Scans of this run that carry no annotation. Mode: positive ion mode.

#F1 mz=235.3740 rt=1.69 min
1. 217.0653   19
2. 207.0867   26
3. 203.0498   45
4. 193.1626   12
5. 191.1487   73
6. 189.0768   65
7. 185.0821   37
8. 179.1286   10
9. 176.0990   25
10. 175.0633   38
11. 161.1337   12
12. 159.1108   100
13. 157.0811   29
14. 151.0577   12
15. 147.0915   23
16. 144.0953   10
17. 131.0672   17
18. 119.1190   9

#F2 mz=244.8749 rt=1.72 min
1. 230.9279   13
2. 229.7660   31
3. 229.1780   32
4. 226.0065   32
5. 224.9903   29
6. 217.1980   18
7. 217.0297   46
8. 215.1411   54
9. 209.0393   33
10. 201.1006   31
11. 198.9322   14
12. 197.9282   13
13. 186.2114   100
14. 182.8030   29
15. 175.1417   27
16. 161.0538   21
17. 120.0784   76
18. 100.1056   15

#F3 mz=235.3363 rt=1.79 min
1. 217.0582   22
2. 207.0909   26
3. 203.0812   54
4. 202.0411   12
5. 193.1083   21
6. 191.1263   81
7. 189.1202   67
8. 185.0989   34
9. 179.0832   12
10. 176.1244   44
11. 175.0964   66
12. 161.0578   12
13. 159.1228   100
14. 157.1126   35
15. 151.0813   12
16. 147.0997   36
17. 139.0244   13
18. 131.0865   23

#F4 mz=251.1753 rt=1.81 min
1. 233.0458   100
2. 232.0245   20
3. 231.0986   54
4. 219.1389   29
5. 209.0747   67
6. 205.1075   51
7. 203.9140   19
8. 203.0784   32
9. 189.1031   28
10. 173.0050   13
11. 167.9825   17
12. 167.0186   26
13. 161.0419   13
14. 140.9854   26
15. 139.0785   37
16. 135.1091   31
17. 133.0516   25
18. 129.0276   13

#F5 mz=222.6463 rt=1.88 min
1. 205.9497   12
2. 205.0662   48
3. 204.0263   26
4. 203.2270   14
5. 203.1128   85
6. 193.0478   20
7. 191.0855   29
8. 181.0274   100
9. 179.0803   21
10. 177.1843   8
11. 176.9448   9
12. 174.9680   11
13. 165.0219   9
14. 145.9908   8
15. 144.9977   10
16. 123.0233   8
17. 119.0862   11
18. 111.0681   20

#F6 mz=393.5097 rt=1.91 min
1. 377.1950   10
2. 376.2720   19
3. 375.0341   9
4. 374.2303   8
5. 372.6801   8
6. 335.1790   16
7. 291.0849   7
8. 270.2487   10
9. 269.1640   50
10. 268.1464   100
11. 267.1437   23
12. 259.0418   7
13. 251.1238   10
14. 227.2001   8
15. 211.1196   16
16. 199.0517   15
17. 155.0122   9
18. 149.0551   8

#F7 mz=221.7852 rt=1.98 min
1. 203.1651   100
2. 202.0401   18
3. 193.0535   7
4. 188.9907   6
5. 188.1469   6
6. 181.1321   17
7. 179.0870   30
8. 175.0336   6
9. 165.1469   19
10. 164.2089   7
11. 160.8975   4
12. 125.1158   4
13. 123.0533   5
14. 117.0645   6
15. 114.9281   4
16. 111.0954   4

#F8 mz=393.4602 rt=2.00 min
1. 377.1172   10
2. 376.2871   19
3. 375.1473   18
4. 350.1329   7
5. 335.3939   7
6. 335.1573   11
7. 309.2050   11
8. 270.1873   7
9. 269.1600   44
10. 268.1324   100
11. 267.1426   22
12. 251.2240   9
13. 235.0401   7
14. 227.1318   8
15. 213.0979   7
16. 211.1657   7
17. 209.0291   6
18. 199.0171   6

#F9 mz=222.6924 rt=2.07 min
1. 205.0760   55
2. 204.1183   30
3. 203.8018   9
4. 203.1280   64
5. 193.1092   16
6. 189.0219   10
7. 182.0807   9
8. 181.0601   100
9. 179.1115   17
10. 176.1154   15
11. 175.1334   13
12. 173.0064   16
13. 161.0347   31
14. 151.0237   19
15. 147.1426   26
16. 119.1332   15
17. 111.1163   28
18. 109.1390   21

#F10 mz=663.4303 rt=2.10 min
1. 654.7409   7
2. 645.6655   5
3. 618.0546   6
4. 616.8702   7
5. 615.8210   19
6. 608.3477   24
7. 607.3069   100
8. 605.0403   6
9. 574.9673   6
10. 552.2334   34
11. 551.3219   90
12. 542.1709   6
13. 496.2529   19
14. 495.2014   32
15. 441.3143   5
16. 417.1419   7
17. 335.0798   7
18. 333.1054   5

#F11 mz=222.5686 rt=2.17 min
1. 204.9835   30
2. 204.1194   27
3. 203.1424   100
4. 192.9356   9
5. 190.9961   9
6. 185.9915   5
7. 181.0752   68
8. 180.0115   22
9. 177.1661   22
10. 175.0633   5
11. 172.1775   5
12. 165.0731   19
13. 161.1083   8
14. 147.0532   7
15. 145.0048   25
16. 132.9907   8
17. 123.0979   12
18. 111.0267   17

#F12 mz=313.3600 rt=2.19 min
1. 297.2249   67
2. 297.0117   63
3. 296.1844   46
4. 295.1405   100
5. 293.9740   94
6. 293.2463   61
7. 286.2406   48
8. 283.1325   44
9. 279.1563   80
10. 278.1512   60
11. 277.1202   70
12. 257.2651   55
13. 243.8342   41
14. 237.1535   55
15. 227.1375   42
16. 204.9600   57
17. 123.1165   65
18. 109.1180   76

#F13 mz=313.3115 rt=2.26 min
1. 295.1283   53
2. 294.7338   49
3. 284.1176   65
4. 278.1157   42
5. 277.1667   65
6. 276.2146   43
7. 270.1129   76
8. 258.9907   59
9. 256.0368   63
10. 237.1001   60
11. 191.1156   53
12. 165.1900   48
13. 153.1470   39
14. 149.1629   66
15. 134.0842   63
16. 131.0564   47
17. 123.0907   100
18. 121.1027   54

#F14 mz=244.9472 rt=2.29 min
1. 227.9505   29
2. 227.1521   35
3. 226.8673   28
4. 225.1160   24
5. 217.1393   36
6. 216.9424   46
7. 215.1341   100
8. 209.1365   46
9. 201.1703   42
10. 200.1095   30
11. 199.0491   26
12. 186.1250   59
13. 185.0661   44
14. 175.1387   31
15. 172.8867   38
16. 163.2108   27
17. 144.0235   24
18. 120.0699   71

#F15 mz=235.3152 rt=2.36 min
1. 217.1017   43
2. 207.1011   39
3. 203.0811   62
4. 193.1375   17
5. 191.1386   100
6. 189.1303   87
7. 185.1021   60
8. 179.0673   15
9. 176.0601   42
10. 175.1068   73
11. 161.0648   14
12. 159.1108   98
13. 157.1088   61
14. 151.0767   13
15. 147.0825   38
16. 139.0509   16
17. 131.1398   28
18. 119.0852   24

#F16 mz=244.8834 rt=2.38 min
1. 227.1733   15
2. 226.9853   11
3. 225.1285   47
4. 221.7718   17
5. 217.0793   100
6. 216.2090   10
7. 216.0070   19
8. 215.1211   62
9. 209.0636   20
10. 203.9278   23
11. 201.0516   23
12. 199.0668   25
13. 187.1980   18
14. 186.8948   18
15. 186.1672   89
16. 131.0215   22
17. 121.0741   11
18. 120.0890   81

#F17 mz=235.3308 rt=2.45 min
1. 217.1143   21
2. 207.0921   32
3. 203.0467   58
4. 193.0817   23
5. 191.1264   78
6. 189.1230   58
7. 185.0843   33
8. 179.0917   16
9. 176.1205   27
10. 175.0844   62
11. 161.1136   15
12. 159.1140   100
13. 157.1168   39
14. 151.0367   9
15. 147.0982   31
16. 144.0902   17
17. 131.1209   29
18. 119.0826   15

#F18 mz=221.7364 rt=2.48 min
1. 205.9907   6
2. 204.2345   8
3. 203.1165   100
4. 193.1315   14
5. 181.1574   6
6. 180.9390   10
7. 175.1465   11
8. 154.9720   8
9. 150.9658   7
10. 147.0762   5
11. 146.0722   8
12. 144.8970   4
13. 129.9906   13
14. 112.1468   5
15. 110.8727   16
16. 110.1147   4
17. 108.8964   11
18. 105.0841   7

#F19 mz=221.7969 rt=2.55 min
1. 204.1670   25
2. 203.9173   8
3. 203.1762   100
4. 202.0877   10
5. 195.1778   16
6. 191.0530   7
7. 181.0338   21
8. 179.1087   26
9. 177.0557   21
10. 173.9283   7
11. 165.0529   18
12. 147.0219   10
13. 137.1711   21
14. 136.0216   20
15. 123.0661   27
16. 121.0529   18
17. 111.0088   9
18. 106.9282   9

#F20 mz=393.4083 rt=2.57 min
1. 377.0025   5
2. 376.3879   9
3. 375.3792   10
4. 335.1760   9
5. 323.1986   5
6. 291.2170   7
7. 283.2501   7
8. 281.1920   5
9. 269.1596   33
10. 268.1302   100
11. 267.1625   11
12. 258.9893   12
13. 251.1295   12
14. 239.1100   5
15. 211.1024   6
16. 209.0602   6
17. 199.0689   10
18. 195.1978   7

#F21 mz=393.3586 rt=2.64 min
1. 377.1688   8
2. 375.2741   7
3. 349.3967   6
4. 335.2747   16
5. 297.1824   8
6. 269.1682   38
7. 268.1205   100
8. 267.1258   17
9. 259.0587   7
10. 253.0979   8
11. 251.0535   7
12. 221.1145   10
13. 214.1467   8
14. 211.1366   10
15. 203.0062   6
16. 199.0965   7
17. 159.0907   12
18. 157.1257   8

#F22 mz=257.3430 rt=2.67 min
1. 253.2106   37
2. 252.8342   21
3. 239.1887   15
4. 238.9656   30
5. 238.1392   22
6. 237.1647   66
7. 235.9253   20
8. 219.2329   37
9. 213.9958   59
10. 213.0684   100
11. 206.8968   22
12. 203.1782   15
13. 200.1988   43
14. 170.8069   21
15. 163.1219   22
16. 145.0216   22
17. 140.9670   23
18. 103.1041   42

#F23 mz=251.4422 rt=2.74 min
1. 233.1488   100
2. 232.0653   26
3. 226.8016   15
4. 223.1280   23
5. 218.9132   18
6. 210.0591   21
7. 209.0512   45
8. 206.0833   28
9. 205.0863   30
10. 193.0723   18
11. 191.0103   33
12. 177.1335   13
13. 168.1402   25
14. 141.0088   21
15. 139.0477   46
16. 138.1161   14
17. 117.0843   14
18. 111.1330   19

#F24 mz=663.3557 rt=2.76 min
1. 645.9032   6
2. 638.6681   6
3. 625.7700   8
4. 618.2902   8
5. 617.0624   9
6. 608.3488   29
7. 607.3245   83
8. 605.3625   8
9. 604.1733   6
10. 600.9976   6
11. 574.8033   7
12. 558.1121   8
13. 553.2084   11
14. 552.2770   18
15. 551.2574   100
16. 496.1857   11
17. 495.1855   29
18. 490.2407   7

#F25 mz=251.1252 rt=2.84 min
1. 234.1208   8
2. 233.0333   100
3. 231.9918   12
4. 231.0612   13
5. 219.2629   9
6. 219.0541   26
7. 209.0791   28
8. 207.0767   8
9. 205.0850   23
10. 181.0784   8
11. 177.0924   11
12. 175.0700   12
13. 163.1551   16
14. 140.9717   11
15. 139.0098   16
16. 133.0844   8
17. 131.0844   9
18. 129.0202   14

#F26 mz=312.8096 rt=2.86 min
1. 294.9601   49
2. 293.1489   100
3. 277.1346   31
4. 276.8674   29
5. 271.0842   24
6. 266.0493   51
7. 257.1779   47
8. 252.1090   37
9. 248.9595   31
10. 229.2402   24
11. 226.9907   25
12. 220.9517   63
13. 213.1781   32
14. 163.1987   27
15. 147.0918   36
16. 134.9907   31
17. 117.1081   33
18. 109.0723   23

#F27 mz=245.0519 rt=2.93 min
1. 227.9930   15
2. 227.1538   50
3. 226.0856   45
4. 225.7716   15
5. 225.0533   50
6. 222.0333   30
7. 221.0840   27
8. 219.9848   19
9. 217.2277   12
10. 217.0500   55
11. 215.9941   14
12. 215.1341   100
13. 209.1266   36
14. 201.0519   28
15. 200.1556   12
16. 199.9736   21
17. 135.0922   17
18. 119.9837   38

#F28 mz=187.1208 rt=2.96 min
1. 169.0834   19
2. 167.0526   25
3. 164.9006   9
4. 164.0216   53
5. 161.9907   29
6. 144.1697   18
7. 144.0127   49
8. 140.9594   100

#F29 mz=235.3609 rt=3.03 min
1. 217.0420   26
2. 207.0921   21
3. 203.0773   60
4. 193.1420   16
5. 191.1151   83
6. 189.0865   80
7. 185.0467   50
8. 179.0534   12
9. 176.1066   33
10. 175.0994   76
11. 161.0729   23
12. 159.0967   100
13. 157.1048   35
14. 151.0854   11
15. 147.0781   28
16. 133.0905   18
17. 131.0784   17
18. 119.0827   12

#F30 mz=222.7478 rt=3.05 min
1. 206.8344   5
2. 205.1126   37
3. 204.8416   6
4. 204.0842   26
5. 203.1544   36
6. 193.0292   10
7. 191.0945   10
8. 185.0531   5
9. 181.0561   100
10. 179.0217   7
11. 176.9243   14
12. 175.0284   8
13. 165.1213   6
14. 163.0787   9
15. 152.9519   7
16. 147.0993   24
17. 123.0788   4
18. 111.0820   40

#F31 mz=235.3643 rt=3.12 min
1. 217.0697   26
2. 207.1588   27
3. 203.0721   55
4. 193.0661   27
5. 191.1270   85
6. 189.0846   88
7. 185.0783   45
8. 176.0961   32
9. 175.1233   61
10. 161.1610   16
11. 159.1054   100
12. 157.1126   39
13. 151.0915   14
14. 147.1003   29
15. 139.0451   10
16. 133.0810   18
17. 131.1286   19
18. 119.0986   13

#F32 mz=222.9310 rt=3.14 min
1. 205.0317   59
2. 204.2553   5
3. 203.1206   45
4. 193.0580   6
5. 191.0269   19
6. 181.0591   100
7. 179.1252   15
8. 177.1035   8
9. 175.0176   5
10. 173.0533   5
11. 163.0530   5
12. 148.9716   5
13. 147.0267   22
14. 145.0307   17
15. 125.1470   6
16. 121.1151   5
17. 118.9975   9
18. 111.0616   9

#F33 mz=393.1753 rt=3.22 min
1. 376.2418   17
2. 374.2142   16
3. 335.3083   39
4. 333.0516   14
5. 281.2681   11
6. 279.1042   34
7. 269.0947   38
8. 268.1409   100
9. 267.1735   46
10. 261.9010   12
11. 260.0232   18
12. 258.9707   18
13. 253.0514   12
14. 227.1988   14
15. 211.1102   24
16. 199.1107   20
17. 157.0432   11
18. 149.0138   27

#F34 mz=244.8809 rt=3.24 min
1. 229.0666   11
2. 227.1680   74
3. 221.9851   25
4. 220.7770   12
5. 219.8805   32
6. 217.2516   13
7. 217.0891   14
8. 215.0159   100
9. 211.9907   6
10. 208.9905   16
11. 205.0216   23
12. 201.1147   9
13. 199.1515   16
14. 187.1449   7
15. 186.9534   15
16. 186.2302   90
17. 172.9191   27
18. 120.0238   53

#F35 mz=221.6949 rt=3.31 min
1. 205.8340   9
2. 204.1581   10
3. 203.9347   24
4. 203.1205   100
5. 202.8686   11
6. 193.1263   10
7. 192.8021   9
8. 190.9595   21
9. 178.8657   11
10. 177.9591   10
11. 174.9279   17
12. 163.0462   4
13. 145.0531   14
14. 137.1472   9
15. 130.0453   11
16. 123.1469   7
17. 122.1446   35
18. 111.0872   8

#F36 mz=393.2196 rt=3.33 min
1. 376.2076   10
2. 374.9091   8
3. 351.1472   6
4. 348.0687   6
5. 335.2121   11
6. 280.0388   9
7. 278.9518   8
8. 269.1495   32
9. 268.1588   100
10. 267.1537   35
11. 265.1835   10
12. 249.1233   8
13. 211.1196   14
14. 201.0148   6
15. 199.0807   7
16. 173.0917   7
17. 157.0398   6
18. 150.0724   6

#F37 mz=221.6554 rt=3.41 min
1. 204.1378   36
2. 203.1413   100
3. 192.9274   6
4. 192.0205   36
5. 188.0842   9
6. 180.9905   35
7. 179.1464   17
8. 175.1155   46
9. 173.9907   12
10. 164.9714   6
11. 161.1116   25
12. 155.0221   7
13. 139.0844   9
14. 133.0840   14
15. 123.1145   9
16. 111.0532   20
17. 108.0529   10

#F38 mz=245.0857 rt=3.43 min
1. 243.0806   23
2. 227.0794   16
3. 225.0076   100
4. 224.0568   9
5. 217.0255   37
6. 215.1046   67
7. 202.1153   25
8. 201.0428   32
9. 199.0471   16
10. 197.1006   11
11. 191.1474   11
12. 187.2242   44
13. 186.2326   68
14. 177.1465   14
15. 173.0105   27
16. 156.9594   19
17. 143.8969   13
18. 120.0900   66

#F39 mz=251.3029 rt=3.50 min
1. 233.0553   100
2. 231.9595   38
3. 231.0775   19
4. 219.1295   46
5. 209.0816   62
6. 208.1489   17
7. 205.9592   14
8. 205.0525   44
9. 203.1313   23
10. 181.0240   21
11. 178.0962   14
12. 173.1165   26
13. 167.0557   37
14. 151.0216   15
15. 149.0560   50
16. 145.0841   17
17. 131.9591   13
18. 111.1134   15

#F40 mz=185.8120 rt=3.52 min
1. 168.1469   65
2. 167.1462   100
3. 153.0849   36
4. 149.0521   24
5. 147.8340   78
6. 143.0856   28
7. 142.8542   7
8. 138.9911   40
9. 122.0527   55
10. 106.9892   29

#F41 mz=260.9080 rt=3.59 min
1. 243.0057   94
2. 241.0372   36
3. 235.7708   47
4. 232.1231   34
5. 231.9420   49
6. 230.8957   31
7. 220.2523   32
8. 217.8660   39
9. 215.2124   26
10. 214.8656   34
11. 213.0133   23
12. 201.9905   28
13. 201.0739   32
14. 189.8726   45
15. 188.8407   24
16. 188.0078   100
17. 129.9557   51
18. 129.0518   46

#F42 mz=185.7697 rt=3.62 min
1. 178.9330   20
2. 178.7800   23
3. 167.0841   29
4. 148.9965   61
5. 146.0178   72
6. 141.9873   100
7. 138.1776   30

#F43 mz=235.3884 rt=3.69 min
1. 217.1293   30
2. 207.1027   31
3. 203.0422   62
4. 193.0808   17
5. 191.1163   69
6. 189.1053   65
7. 185.0948   42
8. 179.0873   12
9. 176.1066   23
10. 175.1198   62
11. 161.0793   23
12. 159.1200   100
13. 157.0490   44
14. 151.1167   13
15. 147.1275   35
16. 133.1217   15
17. 131.0531   24
18. 119.0969   13

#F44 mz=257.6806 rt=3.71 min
1. 247.0546   10
2. 243.1459   7
3. 240.2746   16
4. 239.1077   57
5. 238.0387   43
6. 234.8032   17
7. 227.8031   30
8. 223.1781   21
9. 214.0803   32
10. 201.0529   8
11. 200.1646   26
12. 197.0531   23
13. 187.1046   100
14. 185.8656   7
15. 161.0841   11
16. 159.0530   22
17. 142.1154   10
18. 123.0840   10

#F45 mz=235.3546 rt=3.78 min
1. 217.1294   27
2. 207.1338   32
3. 203.0457   57
4. 193.1212   27
5. 191.1424   90
6. 189.0885   100
7. 185.1058   51
8. 179.0749   13
9. 176.1095   29
10. 175.0920   62
11. 161.0522   19
12. 159.0854   96
13. 157.0989   42
14. 151.0801   18
15. 147.0895   43
16. 144.0858   10
17. 131.0817   24
18. 117.0832   11

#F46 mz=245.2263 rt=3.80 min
1. 227.0510   13
2. 226.1797   13
3. 225.8039   12
4. 219.9281   9
5. 217.1760   16
6. 216.0103   7
7. 215.0860   100
8. 200.0220   9
9. 198.0843   7
10. 187.1979   12
11. 186.2071   45
12. 184.9596   13
13. 173.0079   7
14. 172.1493   22
15. 171.9280   8
16. 149.0218   10
17. 120.1356   57
18. 105.1155   16

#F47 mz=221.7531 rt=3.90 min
1. 205.0185   9
2. 203.1378   100
3. 201.1698   5
4. 197.8654   5
5. 193.0215   5
6. 178.8966   6
7. 178.0790   13
8. 175.1780   20
9. 163.1307   5
10. 162.1469   11
11. 160.9595   9
12. 145.0327   4
13. 144.1157   4
14. 133.0846   3
15. 127.0529   5
16. 111.0293   13

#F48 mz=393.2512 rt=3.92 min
1. 376.3880   9
2. 376.0011   12
3. 375.3070   11
4. 374.0781   11
5. 354.0865   13
6. 347.8530   9
7. 335.2078   14
8. 332.1349   8
9. 274.0844   9
10. 269.1909   45
11. 268.1515   100
12. 267.0939   26
13. 262.0505   9
14. 259.0367   12
15. 213.1397   15
16. 211.0957   9
17. 185.1166   8
18. 148.9959   13

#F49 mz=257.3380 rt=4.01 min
1. 240.0977   25
2. 239.1942   39
3. 239.0018   73
4. 238.1149   55
5. 237.9010   66
6. 237.1168   90
7. 236.7727   31
8. 233.8032   18
9. 221.0340   29
10. 214.0274   18
11. 213.0093   100
12. 199.9644   38
13. 195.0553   40
14. 173.9592   17
15. 159.1156   18
16. 145.0218   37
17. 120.9749   36
18. 111.1155   17

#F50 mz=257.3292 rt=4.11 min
1. 239.0527   63
2. 238.0507   42
3. 237.2518   33
4. 237.0873   48
5. 233.9712   41
6. 229.2427   39
7. 229.0274   18
8. 224.8655   21
9. 213.9825   29
10. 213.0636   100
11. 210.0276   23
12. 187.2131   20
13. 180.0525   22
14. 148.9903   25
15. 143.9906   22
16. 142.0219   31
17. 136.9760   23
18. 123.1157   22

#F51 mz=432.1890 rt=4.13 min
1. 421.8951   5
2. 416.3028   4
3. 416.1798   19
4. 415.1848   100
5. 414.0370   4
6. 412.8838   5
7. 405.2432   3
8. 403.1272   10
9. 384.8321   3
10. 384.0399   4
11. 355.0070   4
12. 343.9640   4
13. 327.1680   3
14. 297.0412   3

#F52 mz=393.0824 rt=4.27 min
1. 380.1023   11
2. 374.1240   12
3. 373.0686   18
4. 372.7595   16
5. 371.0050   13
6. 370.8396   13
7. 369.9553   13
8. 362.0210   10
9. 335.1628   21
10. 319.2601   10
11. 309.3239   13
12. 269.0951   19
13. 268.1303   100
14. 267.0425   17
15. 259.0263   14
16. 225.0067   10
17. 211.1329   20
18. 148.9714   26

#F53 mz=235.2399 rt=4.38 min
1. 217.0522   23
2. 207.0812   23
3. 203.0742   58
4. 193.0816   23
5. 191.1250   100
6. 189.0757   96
7. 185.0831   36
8. 179.0786   15
9. 176.1059   34
10. 175.0900   63
11. 165.0815   13
12. 161.0827   30
13. 159.1015   89
14. 157.1190   39
15. 151.0804   11
16. 147.0860   52
17. 133.0804   13
18. 131.1375   25

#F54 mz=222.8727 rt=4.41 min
1. 205.0537   49
2. 203.8991   8
3. 203.0623   11
4. 190.9944   15
5. 181.0326   100
6. 179.0846   10
7. 177.0815   19
8. 176.1392   6
9. 173.0529   6
10. 162.9732   6
11. 161.0064   6
12. 152.0219   6
13. 139.0531   8
14. 136.9958   6
15. 133.1206   8
16. 127.0345   8
17. 122.1449   8
18. 111.0473   10

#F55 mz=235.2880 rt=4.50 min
1. 217.0403   15
2. 207.0690   37
3. 203.0823   61
4. 193.0204   25
5. 191.1191   91
6. 189.1011   77
7. 185.1053   55
8. 176.1113   30
9. 175.1019   61
10. 161.1462   14
11. 159.0843   100
12. 157.1398   54
13. 151.0927   23
14. 147.1274   39
15. 144.1072   15
16. 133.1441   16
17. 119.1024   13
18. 117.1084   14

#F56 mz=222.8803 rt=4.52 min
1. 205.0675   72
2. 203.1189   33
3. 198.9613   14
4. 194.9056   8
5. 190.9014   18
6. 181.1112   100
7. 178.0280   13
8. 177.0050   16
9. 175.0457   16
10. 173.0216   8
11. 164.9863   12
12. 162.9583   9
13. 161.1935   23
14. 153.0531   11
15. 146.9713   7
16. 145.0742   13
17. 135.0377   8
18. 111.0572   43

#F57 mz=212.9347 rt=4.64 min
1. 194.9598   38
2. 194.0236   27
3. 193.0222   84
4. 185.0847   17
5. 183.0730   100
6. 174.9905   36
7. 170.9897   15
8. 167.1527   16
9. 149.0206   41
10. 137.9584   9
11. 129.1740   4
12. 114.1469   46
13. 111.0518   6

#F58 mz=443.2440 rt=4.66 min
1. 427.1621   68
2. 426.1540   41
3. 425.1367   40
4. 424.0573   46
5. 416.1160   40
6. 415.1695   100
7. 414.0431   40
8. 413.1443   34
9. 412.0822   48
10. 406.0470   34
11. 396.9176   43
12. 396.0294   33
13. 370.1032   63
14. 316.9421   34
15. 310.0957   79
16. 276.0500   52
17. 252.0763   38
18. 249.0665   41

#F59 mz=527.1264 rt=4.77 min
1. 510.1118   11
2. 509.1105   100
3. 508.4902   9
4. 491.1728   12
5. 473.0964   15
6. 459.1059   11
7. 441.0949   26
8. 365.1567   47
9. 347.1266   24
10. 329.0792   17
11. 319.1262   13
12. 311.1288   15
13. 301.1429   17
14. 297.1323   20
15. 283.0810   27
16. 269.1028   11
17. 251.1611   10
18. 223.1823   9

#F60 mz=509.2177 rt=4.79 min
1. 491.0456   60
2. 490.1120   100
3. 463.1079   35
4. 459.1101   27
5. 441.1819   60
6. 386.0889   55
7. 365.1538   35
8. 347.1403   50
9. 329.1273   73
10. 319.1480   26
11. 315.0793   22
12. 311.0846   48
13. 301.0971   39
14. 297.1028   25
15. 283.1201   52
16. 269.0949   31
17. 241.1569   19
18. 223.1223   32

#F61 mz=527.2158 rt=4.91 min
1. 509.1445   100
2. 508.8352   23
3. 508.1566   62
4. 493.0660   22
5. 491.0340   25
6. 490.0364   37
7. 482.0299   25
8. 441.1346   25
9. 364.1122   30
10. 329.1693   24
11. 315.1847   20
12. 301.1522   24
13. 297.1417   22
14. 291.9506   29
15. 291.1259   87
16. 290.1456   28
17. 280.8641   22
18. 259.0709   46

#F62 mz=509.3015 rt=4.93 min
1. 492.0823   59
2. 491.1543   68
3. 490.9450   33
4. 490.0847   100
5. 489.8579   30
6. 484.8344   35
7. 480.8869   36
8. 478.8219   27
9. 473.1588   27
10. 463.2240   51
11. 461.9267   28
12. 445.9860   27
13. 368.0524   26
14. 301.0373   31
15. 273.0175   36
16. 259.0173   50
17. 256.9846   35
18. 202.9419   26

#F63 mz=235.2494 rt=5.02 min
1. 217.0804   31
2. 207.0884   22
3. 203.0929   72
4. 193.0936   33
5. 191.1179   79
6. 189.1230   95
7. 185.0851   48
8. 179.1242   21
9. 176.1014   35
10. 175.0932   67
11. 161.1358   14
12. 159.1313   100
13. 157.0803   45
14. 151.0508   13
15. 147.1054   39
16. 139.0807   14
17. 131.0929   23
18. 119.1119   16

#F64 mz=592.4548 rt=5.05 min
1. 582.8734   11
2. 581.8968   10
3. 576.2040   19
4. 575.2531   100
5. 574.2812   11
6. 574.0332   21
7. 573.0219   10
8. 562.9281   15
9. 556.1155   9
10. 548.2516   20
11. 547.2418   72
12. 529.1906   15
13. 526.9044   14
14. 458.0575   11
15. 441.0234   9
16. 260.9828   16
17. 249.1744   14
18. 205.0359   16

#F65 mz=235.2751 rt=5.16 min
1. 217.0685   20
2. 207.0372   35
3. 203.0890   47
4. 193.1662   11
5. 191.1064   69
6. 189.1351   92
7. 185.0591   50
8. 176.1262   38
9. 175.0868   61
10. 165.0844   8
11. 161.1080   16
12. 159.0856   100
13. 157.0825   38
14. 151.0225   12
15. 147.0895   36
16. 133.1185   9
17. 131.1001   18
18. 119.1289   9

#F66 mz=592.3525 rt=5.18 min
1. 575.9813   27
2. 575.2354   100
3. 574.2251   17
4. 573.9454   20
5. 573.7478   40
6. 573.1782   22
7. 572.9011   30
8. 556.9590   31
9. 554.9504   37
10. 548.1975   28
11. 547.0811   29
12. 529.0893   25
13. 480.1243   17
14. 478.8580   19
15. 477.7801   18
16. 434.1159   19
17. 413.0546   26
18. 358.9919   21

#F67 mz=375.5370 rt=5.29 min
1. 365.0812   5
2. 357.2290   8
3. 339.1751   5
4. 262.0388   10
5. 261.0739   100
6. 244.1152   3
7. 243.0604   28
8. 225.0576   24
9. 215.0142   11
10. 148.0974   4
11. 147.0299   32
12. 133.0234   6
13. 129.0230   14
14. 111.0369   23

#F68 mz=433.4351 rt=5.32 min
1. 423.1157   4
2. 417.1137   24
3. 416.0014   8
4. 415.1342   26
5. 403.1379   4
6. 386.7583   3
7. 331.7750   4
8. 319.0832   26
9. 302.0127   14
10. 301.0790   100
11. 286.0720   7
12. 285.1252   8
13. 284.1331   4
14. 283.1169   20
15. 247.0429   4
16. 227.1151   3
17. 171.0005   10
18. 169.0747   3

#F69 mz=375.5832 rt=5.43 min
1. 361.4297   10
2. 358.9953   16
3. 358.3185   10
4. 357.1564   34
5. 355.9579   11
6. 348.1273   10
7. 333.1616   13
8. 329.0478   16
9. 320.0408   14
10. 262.1915   14
11. 261.1049   100
12. 251.2422   26
13. 243.0915   43
14. 225.0662   39
15. 214.9219   19
16. 211.0964   15
17. 196.9854   12
18. 146.9559   14

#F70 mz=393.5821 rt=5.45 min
1. 377.1966   58
2. 376.2725   15
3. 376.1201   22
4. 375.1235   96
5. 374.2219   19
6. 371.8220   28
7. 362.0354   14
8. 334.0748   17
9. 309.2093   13
10. 280.1026   13
11. 278.9943   20
12. 269.1864   36
13. 268.1056   100
14. 267.1130   31
15. 261.0781   88
16. 225.0603   19
17. 199.1063   23
18. 164.9932   13

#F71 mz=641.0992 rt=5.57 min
1. 624.1108   41
2. 623.1124   100
3. 622.1519   6
4. 604.0789   3
5. 521.1646   6
6. 504.0984   4
7. 489.0699   6
8. 488.1115   16
9. 487.1418   4
10. 486.1090   8

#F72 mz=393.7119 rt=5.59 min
1. 377.1632   62
2. 376.2364   17
3. 375.9860   11
4. 375.1964   40
5. 374.0222   9
6. 372.9243   9
7. 359.1204   10
8. 335.2181   16
9. 323.0732   11
10. 293.2092   13
11. 283.1533   22
12. 279.1182   33
13. 269.1487   31
14. 268.1358   100
15. 267.1030   22
16. 266.1243   9
17. 261.1293   38
18. 207.1836   11

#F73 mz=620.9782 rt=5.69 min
1. 604.0845   32
2. 603.0667   48
3. 602.0775   47
4. 586.0712   33
5. 585.0636   80
6. 584.1406   22
7. 473.1780   26
8. 459.1620   19
9. 442.1323   16
10. 441.1201   100
11. 347.1390   40
12. 329.1624   45
13. 311.1449   63
14. 301.1230   32
15. 297.1324   42
16. 283.1312   48
17. 251.1406   17
18. 223.1029   20

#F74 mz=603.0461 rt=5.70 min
1. 586.0841   53
2. 585.1092   87
3. 492.0803   14
4. 473.0959   34
5. 442.1088   22
6. 441.1754   80
7. 423.1805   30
8. 413.1163   17
9. 347.1176   21
10. 329.1739   66
11. 311.1517   100
12. 301.1556   28
13. 297.0749   22
14. 283.1371   53
15. 279.0425   22
16. 251.0579   19
17. 241.1041   16
18. 223.0863   39

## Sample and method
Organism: Fungi
Mass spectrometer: amaZon X
Preparation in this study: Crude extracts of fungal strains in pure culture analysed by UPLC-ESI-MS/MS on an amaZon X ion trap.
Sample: material: crude extract of pure fungal culture; setting: root endosphere isolate; method: UPLC-ESI-MS/MS, amaZon X
Dataset: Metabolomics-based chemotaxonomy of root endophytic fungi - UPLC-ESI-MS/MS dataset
